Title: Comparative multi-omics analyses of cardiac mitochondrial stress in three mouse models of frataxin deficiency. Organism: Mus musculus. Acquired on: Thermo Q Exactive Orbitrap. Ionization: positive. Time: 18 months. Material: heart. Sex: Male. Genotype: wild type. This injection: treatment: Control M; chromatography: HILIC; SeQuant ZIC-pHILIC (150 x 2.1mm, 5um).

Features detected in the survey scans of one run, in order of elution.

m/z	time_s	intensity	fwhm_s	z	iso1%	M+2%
163.087	348	2.7e4	36	-	-	-
294.038	348	2.6e4	7	-	-	-
224.979	348	2.5e4	27	-	-	-
249.107	349	1.3e5	12	-	-	-
271.092	349	7.9e4	14	-	-	-
188.128	349	3.8e4	23	-	-	-
189.066	349	2.9e4	21	-	-	-
197.961	349	2.6e4	25	-	-	-
162.113	349	2.6e4	27	-	-	-
115.063	350	2.5e5	17	-	-	-
152.022	350	1.3e5	20	-	-	-
253.061	350	6.9e4	14	-	-	-
228.122	350	5.8e4	14	-	-	-
166.072	350	5.4e4	16	-	-	-
173.123	350	5.4e4	21	-	-	-
130.123	350	5.0e4	31	-	-	-
179.994	350	4.9e4	31	-	-	-
365.120	350	3.3e4	12	-	-	-
106.086	350	3.0e4	31	-	-	-
254.996	350	2.6e4	28	-	-	-
86.071	351	4.1e4	20	-	-	-
128.953	353	1.4e5	37	-	-	-
262.982	353	1.1e5	27	-	-	-
181.037	353	2.7e4	8	-	-	-
175.144	354	3.0e5	14	1	13	-
247.004	354	8.3e4	27	-	-	-
223.008	354	3.4e4	50	-	-	-
89.115	354	3.4e4	38	-	-	-
235.128	355	4.8e4	15	-	-	-
297.007	355	3.7e4	25	-	-	-
211.097	355	3.4e4	81	-	-	-
140.070	355	3.0e4	9	-	-	-
206.028	357	1.0e5	42	-	-	-
209.052	357	5.1e4	28	-	-	-
304.008	357	3.5e4	30	-	-	-
180.066	357	3.1e4	43	-	-	-
364.016	357	2.7e4	17	-	-	-
302.974	357	2.5e4	22	-	-	-
348.070	358	7.3e4	45	-	-	-
208.097	358	6.9e4	17	-	-	-
233.197	358	4.8e4	13	-	-	-
379.994	358	3.2e4	22	-	-	-
207.018	358	3.1e4	51	-	-	-
218.153	359	1.6e5	14	-	-	-
146.111	359	6.3e4	13	-	-	-
218.156	359	6.0e4	12	-	-	-
181.015	359	4.2e4	82	-	-	-
212.075	359	3.9e4	9	-	-	-
297.991	359	2.9e4	23	-	-	-
220.118	359	2.5e4	25	-	-	-
219.137	361	1.7e5	14	-	-	-
159.065	361	1.5e5	13	-	-	-
85.028	361	9.1e4	13	-	-	-
172.170	361	5.7e4	46	-	-	-
87.044	361	5.1e4	15	-	-	-
145.134	361	3.6e4	37	-	-	-
447.029	361	3.5e4	16	-	-	-
146.060	361	3.1e4	41	-	-	-
206.992	361	2.9e4	29	-	-	-
431.052	361	2.7e4	13	-	-	-
342.238	362	4.4e4	23	-	-	-
390.076	362	3.9e4	15	-	-	-
172.133	362	3.2e4	34	-	-	-
349.049	362	3.1e4	17	-	-	-
183.113	362	3.1e4	19	-	-	-
113.060	362	3.0e4	10	-	-	-
357.133	362	2.8e4	10	-	-	-
140.070	362	2.7e4	9	-	-	-
186.112	362	2.6e4	11	-	-	-
289.041	363	1.5e5	15	-	-	-
270.170	363	9.7e4	18	-	-	-
343.045	363	8.5e4	16	-	-	-
170.096	363	8.3e4	23	-	-	-
366.214	363	6.7e4	15	-	-	-
406.053	363	6.4e4	16	-	-	-
199.108	363	6.0e4	16	-	-	-
172.097	363	5.4e4	34	-	-	-
425.048	363	4.6e4	10	-	-	-
174.076	363	4.3e4	28	-	-	-
196.004	363	2.9e4	55	-	-	-
374.018	363	2.7e4	13	-	-	-
267.058	363	2.5e4	5	-	-	-
384.071	364	2.6e5	18	1	12	-
327.067	364	1.3e5	16	-	-	-
587.114	364	6.3e4	11	-	-	-
218.121	364	6.0e4	11	-	-	-
585.052	364	4.4e4	9	-	-	-
200.997	364	3.0e4	31	-	-	-
311.022	364	3.0e4	13	-	-	-
122.547	366	8.9e4	8	-	-	-
102.034	366	5.4e4	10	-	-	-
196.108	366	5.4e4	13	-	-	-
150.091	366	5.2e4	45	-	-	-
70.065	366	5.0e4	8	-	-	-
612.070	366	4.8e4	11	-	-	-
162.055	366	4.3e4	45	-	-	-
173.129	366	4.2e4	11	-	-	-
181.047	366	3.9e4	18	-	-	-
609.096	366	3.7e4	8	-	-	-
140.070	366	3.5e4	9	-	-	-
